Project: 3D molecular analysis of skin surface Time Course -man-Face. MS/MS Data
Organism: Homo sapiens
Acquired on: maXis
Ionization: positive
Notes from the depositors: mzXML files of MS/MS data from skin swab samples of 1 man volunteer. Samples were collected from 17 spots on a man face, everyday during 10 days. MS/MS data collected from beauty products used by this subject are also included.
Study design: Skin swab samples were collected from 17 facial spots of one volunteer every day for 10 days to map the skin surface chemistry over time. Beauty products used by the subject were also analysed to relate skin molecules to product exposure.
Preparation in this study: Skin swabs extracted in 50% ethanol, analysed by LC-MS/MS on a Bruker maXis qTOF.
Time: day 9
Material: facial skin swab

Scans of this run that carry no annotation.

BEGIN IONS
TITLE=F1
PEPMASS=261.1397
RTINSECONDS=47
132.0995 999
243.1351 607
244.1197 452
120.0802 351
197.1274 331
132.0778 290
152.0985 290
242.1449 290
242.9383 290
159.0892 263
187.2177 250
130.0498 243
118.0626 236
192.8807 236
79.0155 223
246.1097 223
198.1124 209
202.0453 189
109.0607 95
197.1610 81
209.1136 67
83.0808 40
END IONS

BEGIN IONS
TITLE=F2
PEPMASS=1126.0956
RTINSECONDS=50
188.0717 999
205.0953 854
922.0135 685
203.0478 588
206.0971 491
756.3970 419
869.7646 419
1094.9364 419
538.9539 338
265.1061 330
906.7713 330
965.2939 330
116.0426 322
571.9686 322
923.0750 322
394.0063 306
922.0643 306
922.9944 306
205.7595 298
852.3956 266
940.8397 266
944.0351 266
END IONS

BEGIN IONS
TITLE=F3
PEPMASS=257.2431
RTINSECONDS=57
97.0616 999
117.0913 969
239.2698 587
137.1322 568
168.0613 568
225.7419 568
196.0892 558
140.1176 529
171.9878 529
129.0914 519
229.2210 480
221.1128 470
163.1487 450
239.1488 441
176.9776 431
237.2115 421
126.1326 411
169.1571 411
132.1029 401
167.1414 401
238.2150 401
105.0696 392
END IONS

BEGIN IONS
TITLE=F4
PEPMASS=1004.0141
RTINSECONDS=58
944.0367 999
943.9952 654
944.9998 616
945.9776 598
945.8281 532
788.3892 467
903.4304 392
849.8759 355
721.9949 345
614.8503 336
747.9039 318
820.5991 318
821.5401 308
625.0638 290
370.0844 280
531.1415 252
855.5541 243
856.0432 243
639.8492 205
826.0244 196
946.6362 168
822.0935 121
END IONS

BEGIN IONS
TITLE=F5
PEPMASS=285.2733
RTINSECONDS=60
192.9581 999
139.1088 966
242.8793 838
235.1683 757
97.0950 741
101.0530 741
238.2322 741
239.0513 741
109.0981 725
229.1548 709
243.1896 693
221.2076 677
202.9884 661
261.2383 644
127.1069 628
225.2190 628
267.1616 612
161.0457 596
241.8413 596
243.2305 596
110.0669 564
135.0542 564
END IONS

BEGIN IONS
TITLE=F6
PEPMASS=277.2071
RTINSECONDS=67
275.1430 999
261.1289 739
241.0867 724
116.0770 695
144.9939 695
166.0497 608
199.1361 608
255.1238 608
98.0702 579
188.0710 550
275.1022 536
164.9871 507
237.1105 449
205.0979 319
END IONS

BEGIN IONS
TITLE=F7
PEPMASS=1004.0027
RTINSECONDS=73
943.9833 999
545.5169 515
792.9676 494
534.9282 484
822.4649 443
739.7729 433
812.9944 433
860.1306 433
945.0164 433
829.3860 422
718.8328 402
528.8685 371
924.8835 371
834.7827 350
714.5755 340
864.0400 340
249.0534 319
852.4835 309
944.9771 309
817.9391 206
945.3818 196
985.7024 196
END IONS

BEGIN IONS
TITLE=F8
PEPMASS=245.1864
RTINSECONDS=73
132.1019 999
234.0374 843
145.1257 749
135.0681 733
209.1481 624
243.0807 608
243.1120 578
243.2144 500
201.9829 468
END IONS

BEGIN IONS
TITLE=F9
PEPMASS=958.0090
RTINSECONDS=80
342.9378 999
396.9391 868
190.0604 672
827.9644 655
250.0688 639
835.7713 606
194.9175 557
582.0466 557
914.3686 557
257.8872 508
713.9525 475
249.0595 459
958.0049 344
955.1854 311
870.3164 164
402.9973 98
351.2062 82
803.3298 82
END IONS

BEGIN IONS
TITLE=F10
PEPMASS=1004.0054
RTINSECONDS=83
943.9970 999
945.0043 369
713.0647 360
561.4125 342
401.0260 333
973.8524 333
355.2949 315
895.0744 315
953.0398 297
922.9952 288
555.1862 270
924.6588 261
944.1270 261
944.9647 216
880.7815 207
655.8978 180
989.9991 171
653.0057 162
720.9949 153
192.9662 54
450.7578 54
690.8547 54
END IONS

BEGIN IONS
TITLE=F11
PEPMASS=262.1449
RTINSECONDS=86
132.1034 999
245.0897 503
244.1115 496
142.0468 370
204.9041 355
102.0538 325
114.0488 325
116.0727 318
105.0676 303
198.1102 289
222.0936 274
89.8627 252
243.1275 200
227.0896 170
133.1022 118
END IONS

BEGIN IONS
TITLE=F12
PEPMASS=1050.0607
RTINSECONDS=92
114.0998 999
722.9741 344
947.9413 293
693.0383 288
565.9539 248
319.2354 237
1005.9393 237
921.9833 215
922.0285 215
850.0422 203
526.8159 198
504.2625 186
859.4184 181
250.0626 175
407.8948 175
422.8951 164
797.9802 158
224.1360 147
765.2800 147
530.1651 141
909.9631 135
944.0113 124
END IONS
